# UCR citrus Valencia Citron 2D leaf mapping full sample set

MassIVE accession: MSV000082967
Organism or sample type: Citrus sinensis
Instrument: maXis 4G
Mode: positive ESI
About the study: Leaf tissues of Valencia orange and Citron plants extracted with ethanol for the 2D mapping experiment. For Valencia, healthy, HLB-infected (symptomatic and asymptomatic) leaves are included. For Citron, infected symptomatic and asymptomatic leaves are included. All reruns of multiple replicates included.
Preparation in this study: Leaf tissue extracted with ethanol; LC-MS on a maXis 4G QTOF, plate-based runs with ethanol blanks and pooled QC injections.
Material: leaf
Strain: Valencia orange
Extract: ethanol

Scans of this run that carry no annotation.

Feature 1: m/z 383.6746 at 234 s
383.6733 | 100; 369.1718 | 5; 367.6697 | 16; 304.8884 | 7; 297.1195 | 9; 289.8276 | 4; 254.1114 | 10; 244.8862 | 6; 242.0777 | 8; 219.0540 | 6; 216.0588 | 8; 181.0153 | 7; 156.0195 | 10

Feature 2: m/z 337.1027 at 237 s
337.1005 | 100; 319.0916 | 14; 314.2095 | 9; 303.0716 | 9; 300.1844 | 10; 299.1497 | 8; 282.1564 | 10; 267.8832 | 8; 257.8827 | 12; 256.9396 | 17; 248.9172 | 9; 247.2304 | 11; 245.0355 | 10; 230.9582 | 13; 216.1082 | 13; 204.0701 | 8; 200.0232 | 11; 192.0173 | 8; 177.0499 | 10; 175.0900 | 9; 147.0785 | 9; 98.9680 | 9

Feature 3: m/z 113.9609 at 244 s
113.9609 | 100; 108.9562 | 21; 90.9446 | 18

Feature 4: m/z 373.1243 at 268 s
373.1284 | 100; 361.1144 | 3; 358.1060 | 8; 357.1223 | 4; 357.0891 | 12; 349.6569 | 3; 347.3768 | 4; 344.0813 | 18; 343.0792 | 72; 341.0698 | 3; 328.0530 | 3; 327.0467 | 11; 315.0805 | 9; 314.0375 | 4; 313.0645 | 3; 300.0616 | 9; 268.0708 | 3; 217.0802 | 4; 186.9899 | 4; 179.9958 | 3; 163.0748 | 10; 139.0716 | 3

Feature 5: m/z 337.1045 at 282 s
337.1049 | 100; 306.9867 | 11; 302.0958 | 14; 299.0804 | 11; 295.1786 | 10; 294.9994 | 13; 289.0387 | 11; 288.0291 | 11; 283.9454 | 9; 279.0164 | 11; 264.0070 | 10; 233.0385 | 13; 231.0238 | 11; 212.9299 | 12; 207.0540 | 9; 197.0071 | 10; 195.1040 | 9; 193.9461 | 10; 175.1153 | 11; 159.9540 | 11; 123.1157 | 11; 80.9450 | 10

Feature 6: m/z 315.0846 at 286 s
315.0812 | 100; 309.0518 | 8; 301.0668 | 8; 300.0774 | 15; 299.1196 | 7; 299.0449 | 7; 287.0179 | 6; 285.1854 | 5; 285.0342 | 7; 282.2987 | 4; 282.0505 | 15; 281.7976 | 8; 269.1339 | 7; 257.0445 | 7; 255.0586 | 7; 254.0560 | 19; 230.9083 | 15; 209.8815 | 7; 153.0277 | 7; 133.9720 | 9

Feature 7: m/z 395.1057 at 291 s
395.1092 | 100; 392.7688 | 8; 381.0834 | 12; 380.0887 | 16; 367.0687 | 6; 365.0677 | 32; 351.0497 | 9; 343.0758 | 12; 302.9937 | 10; 284.8478 | 13; 149.0794 | 12; 117.9942 | 11

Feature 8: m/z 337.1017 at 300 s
337.1013 | 100; 315.1485 | 3; 314.0208 | 4; 313.1898 | 4; 299.9906 | 9; 286.1086 | 7; 269.0927 | 4; 267.8715 | 3; 259.2098 | 8; 251.1165 | 5; 247.0816 | 6; 237.9440 | 4; 219.9060 | 5; 206.1512 | 5; 197.0096 | 6; 194.9803 | 5; 191.0689 | 7; 177.0519 | 12; 175.0398 | 7; 149.0540 | 6; 145.0282 | 6; 125.0258 | 5

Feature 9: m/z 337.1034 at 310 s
337.1041 | 100; 325.2224 | 7; 324.9637 | 8; 323.9731 | 12; 315.3625 | 8; 315.0283 | 14; 313.1039 | 7; 311.0489 | 8; 308.8932 | 8; 305.2338 | 11; 295.9958 | 12; 294.9428 | 15; 265.9802 | 11; 260.0123 | 9; 251.0206 | 7; 243.9566 | 12; 213.0180 | 10; 210.9491 | 11; 195.1319 | 9; 192.0125 | 21; 150.0518 | 12; 143.9913 | 10

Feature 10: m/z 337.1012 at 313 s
321.0696 | 80; 318.8762 | 36; 315.9188 | 42; 311.2517 | 46; 296.1473 | 40; 295.0140 | 50; 289.9312 | 64; 249.0549 | 44; 249.0261 | 52; 239.0829 | 56; 226.0941 | 42; 220.0941 | 52; 204.8033 | 58; 202.1063 | 36; 200.0294 | 36; 190.1233 | 100; 177.0103 | 48; 173.0024 | 42; 149.0937 | 62; 145.1202 | 54; 137.0347 | 50; 95.0767 | 50

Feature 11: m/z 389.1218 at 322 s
389.1173 | 100; 367.0010 | 7; 357.0853 | 10; 356.0857 | 12; 352.0921 | 6; 350.0934 | 6; 343.0290 | 7; 342.8636 | 7; 331.1041 | 12; 331.0804 | 15; 329.0365 | 8; 328.0614 | 8; 310.0774 | 6; 300.0807 | 6; 288.0687 | 6; 285.1067 | 6; 270.9445 | 7; 270.0787 | 8; 269.0392 | 8; 247.0651 | 8; 182.9691 | 6; 177.0525 | 11

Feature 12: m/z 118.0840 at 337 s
118.0837 | 100; 107.7125 | 14; 107.0222 | 9

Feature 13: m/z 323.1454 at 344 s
323.1416 | 100; 317.1708 | 6; 306.9226 | 9; 299.1765 | 5; 293.9470 | 7; 256.0908 | 10; 167.1678 | 9; 163.0242 | 8

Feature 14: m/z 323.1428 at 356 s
323.1465 | 100; 321.1631 | 7; 309.8698 | 10; 302.9298 | 8; 299.9673 | 5; 211.9214 | 7

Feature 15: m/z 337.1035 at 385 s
337.1027 | 100; 327.0301 | 6; 324.9407 | 6; 313.2028 | 6; 311.0847 | 6; 306.9626 | 6; 303.3058 | 4; 297.1120 | 6; 296.0838 | 6; 288.1394 | 5; 284.0872 | 7; 262.2306 | 6; 239.0864 | 10; 237.9654 | 7; 227.1203 | 4; 218.8721 | 5; 218.1205 | 3; 176.1169 | 9; 169.9749 | 6

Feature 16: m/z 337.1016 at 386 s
337.1045 | 100; 335.3865 | 10; 335.2123 | 13; 325.8976 | 12; 315.0385 | 10; 310.9173 | 15; 309.1419 | 8; 301.0766 | 8; 291.1116 | 13; 281.9687 | 10; 272.8860 | 8; 271.9639 | 9; 263.9975 | 12; 263.0714 | 13; 250.9408 | 11; 223.0275 | 11; 208.8826 | 10; 208.1243 | 21; 174.0145 | 14; 158.9914 | 12; 155.0736 | 12; 117.0880 | 9

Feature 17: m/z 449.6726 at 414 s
449.6777 | 100; 442.6579 | 15; 441.6564 | 15; 441.1578 | 20; 433.6606 | 10; 432.8071 | 10; 431.2126 | 10; 412.1584 | 13; 411.1598 | 11; 406.8820 | 10; 402.0964 | 11; 384.0081 | 12; 373.4171 | 11; 356.9089 | 11; 296.9951 | 9; 243.0387 | 14; 214.9463 | 12; 185.0406 | 10; 143.0022 | 13; 140.0155 | 11; 130.0474 | 56; 84.0418 | 34

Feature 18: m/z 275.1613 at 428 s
275.1578 | 100; 266.9829 | 9; 255.9295 | 8; 255.0778 | 10; 238.9133 | 8; 233.9449 | 8; 218.8741 | 8; 218.1277 | 10; 217.0991 | 8; 203.0034 | 8; 194.1336 | 12; 191.0240 | 9; 179.1076 | 9; 176.0258 | 14; 169.1169 | 10; 163.1090 | 10; 160.0054 | 10; 154.9480 | 9; 150.0706 | 13; 145.0961 | 8; 130.0494 | 8; 124.9642 | 8

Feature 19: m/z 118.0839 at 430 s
118.0843 | 100; 105.5166 | 14; 75.0255 | 7

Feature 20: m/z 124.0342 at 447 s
124.0351 | 100; 102.9544 | 23

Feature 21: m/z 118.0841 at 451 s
118.0817 | 100; 112.9780 | 11; 98.9739 | 12; 88.0018 | 12

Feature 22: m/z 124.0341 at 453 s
124.0833 | 100; 124.0340 | 20; 123.9634 | 5; 123.0548 | 6; 123.0387 | 9

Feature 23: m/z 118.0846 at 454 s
118.0827 | 100; 76.9278 | 18

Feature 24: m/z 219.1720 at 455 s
219.1694 | 100; 217.1024 | 11; 216.8484 | 10; 215.0114 | 17; 214.9868 | 8; 201.0429 | 11; 194.0082 | 9; 193.0008 | 13; 192.0961 | 14; 181.9757 | 10; 181.1193 | 14; 177.1241 | 6; 177.0248 | 16; 163.1122 | 16; 150.0842 | 12; 149.9793 | 11; 149.0327 | 8; 147.0756 | 14; 145.0959 | 9; 117.9175 | 6; 90.9726 | 9

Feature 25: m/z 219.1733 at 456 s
219.1708 | 100; 215.0617 | 9; 212.9818 | 10; 212.1396 | 12; 203.1420 | 5; 203.0418 | 9; 197.1058 | 13; 194.0865 | 16; 190.9864 | 8; 189.0138 | 15; 187.9632 | 11; 186.9092 | 13; 180.9545 | 7; 158.9041 | 8; 129.9930 | 7; 123.0765 | 8; 121.0615 | 6; 115.9565 | 7; 100.9896 | 15

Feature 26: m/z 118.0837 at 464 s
118.0848 | 100; 108.9721 | 6; 94.9526 | 9; 76.9232 | 16

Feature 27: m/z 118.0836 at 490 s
118.0844 | 100; 117.9579 | 15

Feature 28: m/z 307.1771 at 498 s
307.1790 | 100; 265.9092 | 6; 241.8557 | 6; 239.9280 | 9; 232.0479 | 5; 161.1298 | 32; 147.0512 | 8; 146.1011 | 11; 133.0981 | 9; 105.0679 | 9

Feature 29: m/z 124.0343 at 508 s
124.0348 | 100; 98.9728 | 16; 98.0671 | 14; 83.9269 | 13; 83.0545 | 8

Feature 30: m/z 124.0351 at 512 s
124.0353 | 100; 113.9677 | 22; 112.8611 | 20; 81.9393 | 9

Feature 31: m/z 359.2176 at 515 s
359.2193 | 100; 354.8719 | 7; 353.9169 | 7; 344.1759 | 6; 331.8878 | 5; 331.2153 | 7; 325.3254 | 7; 325.0689 | 5; 324.1629 | 6; 313.2812 | 11; 300.1532 | 6; 277.0811 | 9; 276.2027 | 5; 260.1056 | 5; 254.0609 | 7; 237.1354 | 8; 211.9547 | 7; 170.9683 | 9; 149.1299 | 6; 148.0470 | 5; 127.1101 | 5; 118.9211 | 9

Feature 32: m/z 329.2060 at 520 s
329.2067 | 100; 319.1081 | 10; 314.2251 | 7; 310.9258 | 9; 305.9500 | 7; 300.9047 | 7; 287.2610 | 7; 286.9821 | 9; 284.9323 | 8; 284.0900 | 9; 264.8502 | 8; 264.0960 | 9; 232.1383 | 9; 229.0662 | 9; 227.1219 | 10; 216.0040 | 7; 179.0073 | 7; 172.9699 | 10; 159.0302 | 8; 151.0724 | 8; 140.9677 | 7; 123.0085 | 7

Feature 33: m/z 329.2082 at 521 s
329.2038 | 100; 327.0138 | 8; 313.2912 | 10; 311.1117 | 14; 306.2132 | 9; 290.0793 | 11; 285.0969 | 13; 278.9429 | 13; 272.8454 | 11; 269.2965 | 7; 258.8564 | 9; 248.0208 | 10; 241.9322 | 10; 227.0038 | 10; 194.0879 | 8; 187.8759 | 12; 165.1229 | 19; 161.1358 | 16; 158.9961 | 11; 155.0090 | 7; 103.0415 | 13; 81.0679 | 11

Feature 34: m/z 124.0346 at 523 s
124.0346 | 100; 100.0271 | 24; 84.9610 | 14

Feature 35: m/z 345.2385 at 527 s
345.2388 | 100; 279.0119 | 3; 222.1366 | 4; 220.0703 | 9; 174.9756 | 5

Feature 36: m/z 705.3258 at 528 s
630.1248 | 3; 610.2767 | 12; 609.2643 | 38; 608.3569 | 4; 608.2617 | 100; 607.2458 | 3; 565.2243 | 4; 549.2435 | 10; 538.9576 | 3; 535.2350 | 6; 532.2162 | 3; 521.2394 | 3; 475.1991 | 5; 447.2233 | 6; 445.2328 | 4; 445.1606 | 3; 415.1869 | 3; 322.8963 | 3; 267.1598 | 3; 251.1196 | 3; 224.1268 | 4; 221.1154 | 3

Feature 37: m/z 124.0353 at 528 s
115.9570 | 100; 105.9340 | 100

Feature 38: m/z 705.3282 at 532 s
702.4717 | 5; 611.2604 | 4; 610.2640 | 17; 609.2653 | 44; 608.2606 | 100; 608.1548 | 5; 607.2493 | 8; 580.0018 | 4; 547.2343 | 5; 536.2322 | 11; 535.2350 | 18; 512.1428 | 4; 489.2212 | 7; 475.2115 | 20; 459.1966 | 5; 447.2032 | 11; 417.1690 | 5; 367.1449 | 4; 323.8560 | 5; 323.1114 | 4; 301.1169 | 4; 283.1042 | 5

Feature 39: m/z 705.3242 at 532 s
705.3268 | 5; 611.2741 | 3; 610.2499 | 3; 609.2646 | 44; 608.2625 | 100; 607.2510 | 6; 549.2384 | 3; 536.2326 | 6; 535.2357 | 7; 476.3408 | 3; 476.2077 | 4; 475.2129 | 12; 473.3488 | 3; 447.2056 | 7; 434.1957 | 6; 433.1962 | 4; 431.1926 | 3; 417.1706 | 4; 359.2133 | 3; 302.1631 | 3; 295.0865 | 3; 269.1037 | 4

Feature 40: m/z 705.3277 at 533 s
705.3234 | 7; 645.6393 | 9; 609.2652 | 26; 608.2611 | 100; 549.2478 | 15; 548.2368 | 7; 544.2933 | 6; 535.2385 | 15; 517.2281 | 7; 507.2573 | 6; 476.2136 | 25; 475.2281 | 8; 462.2021 | 7; 452.1468 | 7; 447.2129 | 13; 445.1571 | 9; 424.5085 | 6; 421.5137 | 6; 406.9680 | 7; 329.3618 | 11; 263.0748 | 7; 226.1395 | 6

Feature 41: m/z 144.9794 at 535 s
144.9792 | 29; 131.9575 | 17; 122.0141 | 9; 121.9628 | 100; 104.0473 | 10; 102.9691 | 9; 85.0371 | 12

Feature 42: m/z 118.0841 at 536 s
118.0847 | 100; 76.9264 | 6

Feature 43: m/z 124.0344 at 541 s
124.0325 | 76; 113.9471 | 79; 97.0618 | 100

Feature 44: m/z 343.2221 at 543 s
343.2242 | 100; 341.2051 | 4; 341.1566 | 5; 330.6992 | 4; 328.1853 | 4; 320.8914 | 5; 319.0955 | 15; 312.8466 | 3; 312.0210 | 5; 305.1771 | 6; 303.1815 | 16; 302.9945 | 3; 287.9107 | 5; 273.0662 | 6; 261.0961 | 6; 239.0374 | 5; 210.1081 | 8; 202.9434 | 5; 199.0259 | 4; 187.0273 | 7; 162.0053 | 7; 156.9209 | 4

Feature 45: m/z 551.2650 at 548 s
551.2665 | 100; 549.2494 | 10; 538.0065 | 4; 523.2580 | 12; 522.2391 | 5; 464.2173 | 4; 463.2078 | 8; 462.8220 | 6; 447.2666 | 4; 445.2070 | 6; 441.0718 | 5; 435.2182 | 12; 433.2306 | 7; 433.2064 | 7; 416.0871 | 5; 407.2103 | 9; 391.0972 | 4; 378.1808 | 4; 365.1952 | 4; 357.1265 | 6; 327.1726 | 5; 240.1491 | 4

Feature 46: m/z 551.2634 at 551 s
551.2657 | 100; 533.2556 | 21; 521.2634 | 5; 493.2561 | 4; 467.2503 | 5; 464.2149 | 7; 462.2352 | 5; 461.2483 | 4; 460.2191 | 4; 448.2256 | 7; 435.2314 | 5; 422.2387 | 7; 421.2451 | 6; 407.2228 | 7; 406.2163 | 7; 405.1974 | 7; 394.2064 | 5; 378.1846 | 4; 376.1707 | 4; 300.1201 | 4; 243.0927 | 4; 233.1099 | 5

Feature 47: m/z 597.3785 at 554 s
597.3778 | 100; 570.7832 | 6; 537.1497 | 8; 533.1246 | 7; 474.9907 | 8; 457.1347 | 12; 438.9032 | 8; 371.0444 | 10; 364.0587 | 10; 307.1151 | 5; 306.6786 | 8; 281.1759 | 7; 239.9055 | 11; 219.0298 | 8; 173.9349 | 7

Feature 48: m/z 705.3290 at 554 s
667.2178 | 11; 612.7421 | 13; 609.2744 | 37; 608.2682 | 100; 593.2505 | 14; 549.2566 | 17; 535.2603 | 24; 535.2281 | 13; 522.2507 | 11; 476.2142 | 17; 475.2687 | 10; 475.2102 | 18; 461.1988 | 11; 437.0689 | 10; 432.1545 | 13; 418.1673 | 13; 417.1828 | 11; 392.1931 | 15; 367.2166 | 11; 319.2407 | 13; 281.1096 | 11; 259.1130 | 12

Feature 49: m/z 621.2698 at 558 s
621.2665 | 100; 593.2646 | 5; 590.9788 | 5; 580.9811 | 5; 549.2551 | 5; 547.5143 | 4; 547.2448 | 5; 522.2565 | 8; 521.2513 | 13; 519.2277 | 8; 504.2616 | 4; 497.2870 | 6; 461.1858 | 5; 460.1883 | 8; 459.2302 | 11; 446.2096 | 5; 445.1990 | 6; 442.1898 | 6; 433.2427 | 5; 420.4170 | 5; 287.1334 | 5; 181.0764 | 5

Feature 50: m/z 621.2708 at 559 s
621.2687 | 100; 619.0605 | 3; 593.2650 | 4; 549.2673 | 3; 549.2423 | 3; 547.2242 | 9; 533.2227 | 3; 521.2621 | 7; 519.2451 | 6; 493.2870 | 4; 488.2131 | 3; 487.2247 | 4; 475.2489 | 4; 474.2049 | 8; 462.2026 | 3; 448.2182 | 4; 447.2146 | 6; 446.2369 | 4; 433.2098 | 3; 421.2224 | 3; 419.1794 | 3; 404.1802 | 3

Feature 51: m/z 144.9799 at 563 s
144.9793 | 24; 133.9522 | 12; 131.9563 | 15; 127.0727 | 11; 123.9575 | 6; 121.9645 | 100

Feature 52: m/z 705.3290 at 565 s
702.4870 | 7; 645.0271 | 7; 610.2686 | 24; 609.2656 | 52; 608.2625 | 100; 607.2593 | 9; 547.2646 | 7; 535.2393 | 20; 519.1973 | 7; 507.2427 | 6; 506.2293 | 9; 503.2083 | 15; 476.2137 | 9; 475.2143 | 11; 460.1765 | 6; 448.2244 | 14; 447.2165 | 12; 430.1435 | 7; 421.1829 | 7; 328.1463 | 7; 225.1424 | 8; 107.0827 | 6

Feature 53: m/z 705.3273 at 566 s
695.3655 | 10; 610.2992 | 7; 609.2648 | 52; 608.2633 | 100; 607.2501 | 16; 593.2274 | 10; 561.2114 | 6; 535.1938 | 7; 504.2107 | 8; 503.2506 | 7; 475.2106 | 11; 449.2159 | 7; 447.2110 | 9; 433.2032 | 7; 431.1821 | 10; 428.1738 | 11; 418.0756 | 8; 376.1658 | 7; 358.1230 | 6; 227.1621 | 6; 196.0976 | 8; 146.0649 | 7

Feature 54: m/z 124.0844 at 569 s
124.0856 | 100; 83.0580 | 15; 80.9453 | 5

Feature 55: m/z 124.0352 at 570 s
124.0340 | 100; 99.9453 | 12; 83.0559 | 10; 82.9150 | 10

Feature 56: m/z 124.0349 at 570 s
124.0351 | 100; 102.9553 | 21

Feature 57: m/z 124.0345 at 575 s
124.0361 | 100; 113.9562 | 11

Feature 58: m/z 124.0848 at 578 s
124.0852 | 100; 124.0353 | 16; 123.9602 | 18; 123.0836 | 12; 122.9504 | 5

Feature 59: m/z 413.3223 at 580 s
413.3275 | 100; 382.9133 | 10; 289.9876 | 6; 270.9415 | 9; 261.9937 | 7; 253.9684 | 7; 252.9375 | 13; 229.8764 | 9; 215.9951 | 5; 200.9998 | 9; 191.1481 | 9

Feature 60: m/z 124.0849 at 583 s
124.0829 | 100; 106.9500 | 9; 105.9527 | 6

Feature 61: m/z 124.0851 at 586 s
124.0859 | 100; 121.9578 | 8; 119.9789 | 6; 115.9578 | 7; 107.0591 | 6; 84.0525 | 7

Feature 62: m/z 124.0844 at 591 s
124.0854 | 100; 120.5387 | 10

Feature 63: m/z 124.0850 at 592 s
124.0847 | 100; 107.0582 | 7; 83.0573 | 5; 81.0707 | 8
